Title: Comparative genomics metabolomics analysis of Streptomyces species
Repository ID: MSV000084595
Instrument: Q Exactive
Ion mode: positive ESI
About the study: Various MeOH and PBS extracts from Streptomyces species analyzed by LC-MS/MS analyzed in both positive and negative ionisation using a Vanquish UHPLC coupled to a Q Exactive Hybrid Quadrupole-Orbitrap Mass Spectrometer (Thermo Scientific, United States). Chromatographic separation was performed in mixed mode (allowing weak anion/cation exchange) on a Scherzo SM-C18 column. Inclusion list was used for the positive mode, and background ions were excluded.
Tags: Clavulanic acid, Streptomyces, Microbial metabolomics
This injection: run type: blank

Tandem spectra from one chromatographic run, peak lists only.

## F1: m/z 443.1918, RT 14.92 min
strong (>30%): 182.081 184.076
medium (5-30%): 98.060 140.071 143.034 185.084 347.140 365.150 383.159 408.155

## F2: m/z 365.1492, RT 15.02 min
strong (>30%): 182.081 183.092 347.139 365.145
medium (5-30%): 140.071 159.092 184.076 184.099 210.092 323.139

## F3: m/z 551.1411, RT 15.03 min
strong (>30%): 369.084 384.108 551.142
medium (5-30%): 160.076 182.081 298.347 366.159 367.165 369.126 519.170

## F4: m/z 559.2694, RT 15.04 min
strong (>30%): 386.124 388.140 418.150 517.260 559.268
medium (5-30%): 182.058 204.064 385.116 473.197 488.218

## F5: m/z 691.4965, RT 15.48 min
strong (>30%): 674.440 674.697 674.926
medium (5-30%): 90.977 123.042 138.068 374.742 674.190 674.805 678.598

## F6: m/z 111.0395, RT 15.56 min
strong (>30%): 88.005 97.010
medium (5-30%): 83.050 100.011
weak (<5%): 78.999 79.018 83.013 87.005

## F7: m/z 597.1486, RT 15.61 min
strong (>30%): 388.139
medium (5-30%): 190.048 204.063
weak (<5%): 148.013

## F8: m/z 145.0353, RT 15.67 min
strong (>30%): 122.019
medium (5-30%): 97.008 99.045 145.035
weak (<5%): 71.050 121.966 127.039

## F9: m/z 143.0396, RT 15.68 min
strong (>30%): 79.018 88.024 120.024
medium (5-30%): 70.013 97.008
weak (<5%): 78.998 97.029 102.013 118.968
